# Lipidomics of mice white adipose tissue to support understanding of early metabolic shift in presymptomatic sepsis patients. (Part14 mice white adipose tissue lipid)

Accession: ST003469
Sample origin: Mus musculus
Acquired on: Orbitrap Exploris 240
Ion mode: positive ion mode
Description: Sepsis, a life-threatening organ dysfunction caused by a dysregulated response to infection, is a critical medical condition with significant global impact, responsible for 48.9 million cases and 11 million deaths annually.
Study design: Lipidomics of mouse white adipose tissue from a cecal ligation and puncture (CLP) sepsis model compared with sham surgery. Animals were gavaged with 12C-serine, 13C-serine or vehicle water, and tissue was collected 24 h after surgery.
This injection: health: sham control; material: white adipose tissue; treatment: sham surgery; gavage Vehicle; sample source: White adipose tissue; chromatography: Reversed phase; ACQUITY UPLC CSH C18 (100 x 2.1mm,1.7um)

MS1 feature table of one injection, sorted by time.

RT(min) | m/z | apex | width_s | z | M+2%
0.55 | 521.335 | 2.3e6 | 2 | 1 | -
0.55 | 241.215 | 2.2e6 | 3 | 2 | -
0.55 | 362.759 | 2.2e6 | 2 | - | -
0.55 | 441.332 | 1.4e6 | 3 | 1 | -
0.55 | 265.196 | 1.1e6 | 2 | - | -
0.55 | 219.712 | 1.0e6 | 3 | - | -
0.55 | 406.785 | 8.3e5 | 2 | - | -
0.55 | 235.185 | 7.1e5 | 2 | - | -
0.55 | 565.315 | 5.6e5 | 2 | - | -
0.55 | 529.385 | 5.5e5 | 3 | - | -
0.55 | 469.363 | 4.6e5 | 3 | 1 | -
0.56 | 768.536 | 3.0e6 | 3 | 1 | -
0.56 | 346.222 | 2.6e6 | 2 | - | -
0.56 | 256.850 | 1.5e6 | 3 | 3 | -
0.56 | 315.204 | 9.1e5 | 3 | - | -
0.56 | 629.400 | 8.8e5 | 2 | 1 | -
0.56 | 456.793 | 5.7e5 | 3 | - | -
0.56 | 293.191 | 4.3e5 | 3 | - | -
0.56 | 241.203 | 3.2e5 | 3 | - | -
0.57 | 564.359 | 6.0e5 | 2 | - | -
0.57 | 608.384 | 4.2e5 | 2 | - | -
0.57 | 652.411 | 3.7e5 | 2 | - | -
0.58 | 388.254 | 1.7e6 | 2 | - | -
0.58 | 432.280 | 1.1e6 | 3 | - | -
0.66 | 367.269 | 2.5e6 | 6 | - | -
0.73 | 228.196 | 1.8e6 | 3 | - | -
0.74 | 219.095 | 2.0e6 | 5 | - | -
0.74 | 514.297 | 6.2e5 | 6 | - | -
0.75 | 635.315 | 3.1e6 | 3 | 1 | -
0.75 | 398.204 | 2.0e6 | 2 | - | -
0.75 | 516.332 | 1.8e6 | 3 | - | -
0.75 | 472.290 | 1.5e6 | 3 | - | -
0.75 | 446.253 | 1.4e6 | 4 | - | -
0.75 | 653.271 | 1.2e6 | 3 | - | -
0.75 | 441.208 | 1.1e6 | 2 | - | -
0.75 | 473.264 | 1.1e6 | 3 | - | -
0.77 | 279.116 | 3.0e6 | 3 | - | -
0.77 | 223.064 | 2.9e6 | 4 | - | -
0.77 | 502.316 | 2.7e6 | 3 | - | -
0.77 | 736.354 | 1.7e6 | 3 | - | -
0.77 | 325.026 | 1.5e6 | 3 | - | -
0.78 | 208.072 | 1.5e6 | 3 | - | -
0.78 | 724.966 | 8.2e5 | 5 | 2 | -
0.79 | 238.087 | 1.7e6 | 6 | - | -
0.79 | 996.601 | 8.0e5 | 5 | - | -
0.79 | 312.040 | 6.8e5 | 3 | - | -
0.80 | 367.104 | 5.7e5 | 3 | - | -
0.81 | 413.073 | 2.3e5 | 4 | - | -
0.82 | 219.187 | 3.5e5 | 3 | - | -
0.82 | 373.080 | 3.4e5 | 4 | - | -
0.83 | 355.070 | 1.2e6 | 5 | 1 | -
0.83 | 390.219 | 8.9e5 | 3 | - | -
0.83 | 282.905 | 3.1e5 | 18 | - | -
0.83 | 755.469 | 2.7e5 | 4 | 1 | -
0.84 | 288.290 | 9.3e5 | 5 | 1 | -
0.84 | 578.039 | 6.0e5 | 8 | 3 | -
0.84 | 219.712 | 3.5e5 | 5 | - | -
0.84 | 809.540 | 2.7e5 | 4 | - | -
0.84 | 279.101 | 2.4e5 | 3 | - | -
0.85 | 253.180 | 7.3e5 | 3 | - | -
0.85 | 781.981 | 4.2e5 | 5 | 2 | -
0.85 | 472.307 | 3.7e5 | 3 | - | -
0.85 | 335.132 | 2.5e5 | 5 | - | -
0.86 | 329.153 | 4.1e5 | 3 | 1 | -
0.86 | 209.096 | 3.7e5 | 3 | - | -
0.86 | 521.991 | 2.7e5 | 3 | 3 | -
0.87 | 452.321 | 8.9e5 | 3 | - | -
0.87 | 397.201 | 7.5e5 | 3 | 1 | -
0.87 | 307.032 | 6.7e5 | 3 | - | -
0.87 | 792.567 | 3.4e5 | 5 | - | -
0.87 | 309.030 | 3.2e5 | 3 | - | -
0.87 | 214.918 | 3.1e5 | 38 | - | -
0.87 | 283.126 | 2.9e5 | 5 | - | -
0.87 | 533.284 | 2.9e5 | 4 | - | -
0.87 | 263.128 | 2.3e5 | 6 | - | -
0.88 | 470.290 | 1.8e6 | 4 | 1 | -
0.88 | 567.364 | 1.1e6 | 4 | 1 | -
0.88 | 225.043 | 9.6e5 | 4 | - | -
0.88 | 414.227 | 5.5e5 | 3 | 1 | -
0.88 | 337.075 | 4.7e5 | 4 | - | -
0.88 | 304.300 | 4.1e5 | 4 | - | -
0.88 | 339.152 | 3.4e5 | 5 | - | -
0.88 | 227.022 | 2.6e5 | 3 | - | -
0.88 | 389.397 | 2.3e5 | 36 | - | -
0.90 | 297.082 | 1.5e6 | 4 | - | -
0.90 | 299.062 | 1.2e6 | 7 | 1 | -
0.90 | 640.393 | 8.7e5 | 7 | 2 | -
0.90 | 450.204 | 5.9e5 | 3 | - | -
0.90 | 748.542 | 5.8e5 | 5 | 1 | -
0.90 | 224.063 | 5.5e5 | 4 | - | -
0.90 | 478.235 | 5.1e5 | 3 | - | -
0.90 | 225.060 | 4.4e5 | 3 | - | -
0.90 | 670.271 | 3.7e5 | 3 | 1 | 73
0.90 | 298.082 | 3.4e5 | 3 | - | -
0.90 | 281.051 | 3.3e5 | 6 | - | -
0.90 | 458.290 | 2.9e5 | 3 | - | -
0.90 | 331.217 | 2.4e5 | 3 | - | -
0.90 | 315.093 | 2.2e5 | 3 | - | -
0.90 | 299.079 | 2.2e5 | 3 | - | -
0.91 | 266.150 | 2.7e6 | 3 | 1 | -
